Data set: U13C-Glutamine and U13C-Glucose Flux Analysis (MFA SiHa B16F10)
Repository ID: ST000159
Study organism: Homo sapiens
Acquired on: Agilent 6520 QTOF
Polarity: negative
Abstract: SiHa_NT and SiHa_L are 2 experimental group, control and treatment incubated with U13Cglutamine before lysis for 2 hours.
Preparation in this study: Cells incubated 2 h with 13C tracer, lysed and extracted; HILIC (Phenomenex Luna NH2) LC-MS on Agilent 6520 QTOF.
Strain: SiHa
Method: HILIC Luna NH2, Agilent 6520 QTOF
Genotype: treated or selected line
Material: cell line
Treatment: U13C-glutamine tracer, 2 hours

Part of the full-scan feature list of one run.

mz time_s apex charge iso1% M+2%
449.287 644 1.2e3 - - -
272.108 644 1.0e3 - - -
665.215 645 1.1e3 - - -
254.959 646 1.4e3 - - -
337.898 647 1.1e3 - - -
275.106 649 1.9e3 - - -
195.033 649 1.1e3 - - -
196.071 650 1.1e3 - - -
239.004 651 2.6e3 1 17 -
335.902 651 1.0e3 - - -
334.993 652 1.8e3 - - -
345.091 652 1.8e3 - - -
442.135 652 1.2e3 - - -
392.290 653 9.6e2 - - -
316.980 654 1.4e3 - - -
209.067 654 9.7e2 - - -
291.099 657 1.0e3 - - -
186.973 658 1.4e3 - - -
288.068 659 1.3e3 - - -
233.047 660 2.1e3 - - -
288.909 660 1.4e3 - - -
347.089 660 1.1e3 - - -
325.025 661 2.6e3 - - -
233.924 661 1.8e3 - - -
234.923 661 1.7e3 - - -
274.053 662 2.3e3 - - -
310.901 662 1.6e3 - - -
253.021 663 1.9e3 - - -
211.075 663 1.1e3 - - -
329.091 663 1.1e3 - - -
339.036 663 9.8e2 - - -
353.137 664 9.9e2 - - -
286.911 665 2.9e3 - - -
304.062 666 1.5e3 - - -
227.200 667 1.1e3 - - -
327.022 668 1.2e3 - - -
347.093 668 1.1e3 - - -
345.092 669 1.7e3 - - -
255.020 670 1.1e3 - - -
155.061 670 9.7e2 - - -
294.897 671 1.1e3 - - -
173.076 671 1.0e3 - - -
339.038 672 9.6e2 - - -
443.128 675 1.0e3 - - -
120.034 676 1.0e3 - - -
216.920 677 1.1e3 - - -
256.957 677 9.9e2 - - -
314.926 678 2.2e3 1 19 -
216.922 680 1.1e3 - - -
257.047 681 2.0e3 - - -
354.862 681 9.7e2 - - -
263.005 682 1.0e3 - - -
288.911 684 1.0e3 - - -
285.046 685 1.3e3 - - -
406.159 686 1.3e3 - - -
280.969 686 1.2e3 - - -
270.938 688 1.1e3 - - -
222.929 689 1.1e3 - - -
339.040 689 9.8e2 - - -
198.911 690 1.0e3 - - -
235.181 692 1.3e3 - - -
256.955 692 1.0e3 - - -
414.878 693 1.1e3 1 32 -
141.125 693 1.1e3 - - -
396.873 694 1.1e3 1 37 -
255.959 694 9.9e2 - - -
336.962 695 1.8e3 - - -
334.134 695 1.3e3 - - -
228.932 696 1.8e3 - - -
443.132 697 1.1e3 - - -
440.944 697 1.1e3 - - -
316.881 698 1.2e3 - - -
223.020 700 2.8e3 - - -
880.029 700 1.3e3 - - -
414.869 700 1.1e3 - - -
209.071 700 1.0e3 - - -
254.906 701 2.8e3 - - -
165.040 701 1.4e3 - - -
442.132 701 1.0e3 - - -
286.974 702 1.5e3 - - -
410.986 702 1.2e3 - - -
358.889 703 2.2e3 - - -
336.958 703 1.9e3 - - -
146.028 703 1.9e3 - - -
164.974 704 1.3e3 - - -
305.023 705 3.0e3 - - -
358.942 705 2.6e3 - - -
436.860 705 1.7e3 - - -
234.923 705 1.2e3 - - -
352.861 705 1.2e3 - - -
434.860 705 1.1e3 - - -
456.839 705 1.1e3 - - -
142.020 706 3.0e3 - - -
178.982 706 1.3e3 - - -
255.961 706 1.2e3 - - -
180.954 706 1.1e3 - - -
314.927 707 2.1e3 - - -
396.872 707 1.1e3 - - -
465.163 707 1.0e3 - - -
177.984 708 1.5e3 - - -
418.913 708 1.4e3 - - -
258.987 709 2.0e3 - - -
374.882 709 1.2e3 - - -
406.157 709 1.1e3 - - -
328.984 710 2.6e3 - - -
204.970 710 1.9e3 - - -
345.014 712 1.9e3 - - -
274.061 712 1.1e3 - - -
325.024 713 1.4e3 - - -
127.001 713 1.1e3 - - -
222.927 713 1.0e3 - - -
340.988 713 1.0e3 - - -
94.981 714 2.6e3 - - -
258.985 714 1.9e3 - - -
138.941 714 1.6e3 - - -
181.008 715 2.4e3 - - -
387.025 715 1.5e3 - - -
211.075 716 1.2e3 - - -
263.008 717 2.0e3 - - -
280.968 717 1.6e3 - - -
256.958 717 1.3e3 - - -
120.037 718 1.2e3 - - -
238.957 718 1.0e3 - - -
405.157 719 2.9e3 - - -
400.865 719 1.1e3 - - -
436.863 720 1.5e3 - - -
291.100 720 1.4e3 - - -
345.084 720 9.7e2 - - -
286.907 721 1.3e3 - - -
254.907 723 2.5e3 - - -
286.973 723 1.6e3 - - -
234.922 723 1.1e3 - - -
257.046 724 2.7e3 - - -
285.045 724 1.4e3 - - -
400.869 724 1.0e3 - - -
345.090 724 1.0e3 - - -
141.125 725 1.2e3 - - -
308.101 725 1.1e3 - - -
228.932 726 2.6e3 - - -
204.969 726 2.0e3 - - -
442.137 726 1.0e3 - - -
314.925 727 2.1e3 1 21 -
283.263 727 1.5e3 - - -
255.105 727 1.3e3 - - -
178.984 727 1.2e3 - - -
310.905 727 1.2e3 - - -
982.023 728 3.1e3 - - -
270.940 728 1.8e3 - - -
286.912 729 1.4e3 - - -
465.165 730 9.7e2 - - -
334.895 732 1.5e3 - - -
286.970 732 1.2e3 - - -
261.126 732 9.8e2 - - -
314.873 733 1.2e3 - - -
255.959 734 1.2e3 - - -
256.915 736 1.1e3 - - -
289.065 737 2.1e3 - - -
131.083 737 1.5e3 - - -
275.103 737 1.3e3 - - -
230.923 737 1.0e3 - - -
400.870 738 1.1e3 - - -
211.078 738 1.0e3 - - -
249.033 740 1.5e3 - - -
180.955 740 1.0e3 - - -
256.910 742 1.2e3 - - -
416.268 742 1.0e3 - - -
211.074 742 9.8e2 - - -
195.051 743 2.4e3 - - -
195.082 743 1.9e3 - - -
316.879 743 1.2e3 - - -
294.901 744 3.0e3 - - -
204.914 744 1.2e3 - - -
255.107 744 1.2e3 - - -
216.921 745 1.6e3 - - -
310.900 745 1.2e3 - - -
177.986 745 1.1e3 - - -
157.123 748 1.4e3 - - -
305.028 749 1.1e3 - - -
164.971 750 1.2e3 - - -
254.907 751 2.5e3 - - -
222.927 751 1.4e3 - - -
235.181 751 1.3e3 - - -
249.035 754 1.4e3 - - -
314.925 756 1.9e3 - - -
286.908 756 1.4e3 - - -
287.051 756 1.1e3 - - -
345.092 757 1.1e3 - - -
256.958 758 1.0e3 - - -
358.885 759 1.2e3 - - -
285.046 759 1.0e3 - - -
202.053 760 1.2e3 - - -
406.158 760 1.1e3 - - -
198.911 761 1.3e3 - - -
273.039 763 1.9e3 - - -
310.900 764 1.2e3 - - -
134.973 765 2.5e3 - - -
325.025 765 1.5e3 - - -
255.960 765 1.0e3 - - -
177.982 766 1.1e3 - - -
120.035 766 9.8e2 - - -
